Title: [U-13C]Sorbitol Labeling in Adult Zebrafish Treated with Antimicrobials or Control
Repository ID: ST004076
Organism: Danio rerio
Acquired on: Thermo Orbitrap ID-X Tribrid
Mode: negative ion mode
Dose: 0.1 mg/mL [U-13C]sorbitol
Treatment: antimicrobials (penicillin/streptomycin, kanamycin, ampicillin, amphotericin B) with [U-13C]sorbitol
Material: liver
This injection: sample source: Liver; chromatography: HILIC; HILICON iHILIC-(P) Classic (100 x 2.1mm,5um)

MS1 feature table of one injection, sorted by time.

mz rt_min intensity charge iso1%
83.025 9.31 2.3e4 - -
141.019 9.31 1.1e4 - -
401.130 9.31 4.6e3 - -
341.109 9.32 6.1e3 1 13
174.992 9.32 3.7e3 - -
141.012 9.32 2.4e3 - -
78.959 9.33 1.8e4 - -
99.007 9.34 4.3e3 - -
99.020 9.34 2.9e3 - -
80.975 9.35 2.6e3 - -
120.038 9.37 2.5e4 1 6
106.041 9.37 3.4e3 - -
73.030 9.39 4.0e4 - -
302.136 9.39 4.4e3 - -
179.046 9.39 3.6e3 - -
143.991 9.40 6.0e3 - -
146.969 9.40 2.9e3 - -
130.060 9.40 2.6e3 - -
156.998 9.41 4.0e3 - -
136.863 9.41 2.8e3 - -
156.991 9.42 2.9e4 - -
87.003 9.43 4.9e3 - -
82.041 9.45 6.4e3 - -
116.972 9.45 3.7e3 - -
111.020 9.45 2.5e3 - -
202.079 9.46 7.1e3 - -
174.992 9.46 5.0e3 - -
156.001 9.46 4.2e3 - -
173.423 9.46 3.1e3 - -
125.900 9.48 3.6e4 - -
141.020 9.48 1.2e4 - -
270.101 9.48 7.3e3 1 10
128.010 9.48 3.6e3 - -
157.087 9.48 3.0e3 - -
156.998 9.48 2.9e3 - -
195.051 9.48 2.8e3 - -
174.088 9.49 1.1e4 - -
68.996 9.50 4.5e4 - -
99.020 9.50 2.8e3 - -
136.863 9.50 2.7e3 - -
88.004 9.51 2.5e3 - -
131.082 9.52 3.5e3 - -
129.092 9.52 2.6e3 - -
119.947 9.53 9.8e3 - -
115.040 9.53 7.1e3 - -
151.043 9.53 4.1e3 - -
123.989 9.53 4.1e3 - -
215.032 9.53 4.0e3 - -
169.098 9.53 2.6e3 - -
96.970 9.54 1.6e4 - -
129.019 9.54 4.8e3 - -
116.929 9.54 3.2e3 - -
111.020 9.54 3.1e3 - -
87.009 9.55 1.1e4 - -
181.009 9.55 4.5e3 - -
242.051 9.55 3.0e3 - -
179.056 9.56 3.9e4 1 4
204.970 9.56 3.6e3 - -
116.973 9.56 2.6e3 - -
239.077 9.57 5.8e4 1 5
73.030 9.57 4.2e4 - -
159.066 9.57 4.6e3 - -
156.998 9.57 3.3e3 - -
94.981 9.58 6.9e4 - -
78.959 9.58 5.6e3 - -
88.004 9.58 3.9e3 - -
116.035 9.58 2.8e3 - -
98.967 9.58 2.8e3 - -
116.035 9.59 3.7e3 - -
172.958 9.59 2.6e3 - -
118.993 9.60 1.4e4 - -
159.030 9.60 6.7e3 - -
76.970 9.60 5.0e3 - -
117.019 9.61 6.6e4 - -
89.026 9.61 2.8e3 - -
141.013 9.63 3.0e3 - -
105.019 9.63 3.0e3 - -
128.011 9.63 2.5e3 - -
123.989 9.64 5.2e3 - -
223.020 9.64 4.6e3 - -
141.020 9.65 1.4e4 - -
161.045 9.65 5.8e3 - -
99.020 9.65 2.7e3 - -
103.040 9.66 3.1e4 - -
135.030 9.66 5.6e3 - -
156.946 9.66 5.1e3 - -
99.006 9.67 1.1e4 - -
141.013 9.68 4.9e3 - -
129.019 9.68 3.7e3 - -
196.938 9.68 3.4e3 - -
121.944 9.68 3.0e3 - -
157.050 9.68 2.9e3 - -
94.981 9.70 6.0e4 - -
217.003 9.70 4.5e4 1 6
431.033 9.71 3.7e3 - -
118.051 9.71 3.5e3 - -
106.041 9.71 2.9e3 - -
174.986 9.71 2.9e3 - -
82.041 9.72 3.1e3 - -
368.038 9.73 3.4e3 - -
281.248 9.73 2.5e3 - -
143.071 9.74 3.2e3 - -
428.059 9.75 4.2e3 - -
180.031 9.75 2.9e3 - -
255.233 9.76 2.2e4 - -
106.041 9.76 6.4e3 - -
129.019 9.76 4.3e3 - -
233.154 9.76 3.4e3 - -
85.029 9.77 3.5e3 - -
100.004 9.78 2.7e3 - -
227.201 9.79 3.3e3 - -
121.031 9.80 6.3e3 1 10
171.102 9.80 3.6e3 - -
248.973 9.81 7.2e3 - -
171.066 9.81 2.6e3 - -
68.996 9.82 4.2e4 - -
120.038 9.82 2.7e4 1 5
212.834 9.82 2.9e3 - -
214.832 9.82 2.6e3 1 25
147.030 9.83 2.8e4 - -
201.025 9.83 7.6e3 - -
191.019 9.83 2.9e3 - -
89.026 9.83 2.7e3 - -
121.029 9.84 7.1e3 - -
99.007 9.84 3.7e3 - -
173.423 9.84 3.0e3 - -
154.062 9.85 1.7e4 - -
306.064 9.85 6.3e3 - -
350.040 9.85 4.7e3 - -
391.054 9.85 2.9e3 - -
328.059 9.86 3.9e4 1 10
143.035 9.86 5.0e3 - -
134.894 9.86 3.4e3 - -
635.143 9.86 3.2e3 1 25
114.936 9.87 5.1e4 - -
272.088 9.87 4.9e3 - -
613.160 9.87 4.7e3 1 32
156.998 9.87 3.0e3 - -
369.072 9.87 2.9e3 - -
78.959 9.89 8.4e3 - -
112.999 9.89 8.3e3 - -
324.093 9.89 5.5e3 - -
127.897 9.90 1.3e4 - -
307.076 9.90 1.1e4 - -
75.009 9.90 4.1e3 - -
76.520 9.90 3.1e3 - -
243.011 9.91 2.7e3 - -
173.424 9.92 2.7e3 - -
156.998 9.92 2.6e3 - -
141.019 9.93 1.5e4 - -
306.068 9.93 7.9e3 - -
242.072 9.93 4.0e3 - -
115.041 9.93 3.0e3 - -
489.143 9.94 8.0e3 1 14
245.054 9.95 2.9e3 - -
88.004 9.95 2.5e3 - -
96.970 9.96 8.8e3 - -
101.025 9.96 3.8e3 - -
121.031 9.96 3.7e3 - -
244.084 9.97 5.2e3 1 13
122.985 9.97 5.1e3 - -
168.029 9.97 3.1e3 - -
106.042 9.97 2.7e3 - -
218.035 9.98 3.7e3 - -
425.146 9.99 6.4e3 - -
146.042 9.99 4.5e3 - -
324.083 9.99 4.1e3 1 20
116.072 9.99 3.2e3 - -
245.056 9.99 2.4e3 - -
146.040 10.00 2.6e3 - -
329.112 10.01 1.3e4 1 10
146.052 10.01 3.5e3 - -
141.014 10.02 5.5e3 - -
228.064 10.02 2.6e3 - -
132.868 10.03 9.2e3 - -
662.103 10.03 4.8e3 1 30
136.863 10.03 3.1e3 - -
321.087 10.03 3.1e3 - -
228.049 10.04 6.6e3 1 10
129.039 10.04 3.2e3 - -
125.901 10.04 2.6e3 - -
351.094 10.04 2.6e3 - -
242.090 10.05 5.7e3 - -
168.047 10.05 5.2e3 - -
168.029 10.05 3.9e3 - -
228.050 10.05 3.7e3 1 18
168.049 10.05 3.3e3 - -
242.092 10.05 2.5e3 - -
115.041 10.06 2.6e3 - -
168.028 10.07 8.6e3 - -
87.009 10.07 6.9e3 - -
315.081 10.08 4.1e3 - -
173.424 10.08 3.1e3 - -
145.052 10.08 2.7e3 - -
101.061 10.09 3.4e3 - -
173.056 10.10 4.5e3 - -
88.041 10.10 3.7e3 - -
177.040 10.11 4.5e3 - -
243.011 10.11 3.5e3 - -
231.023 10.12 4.6e3 - -
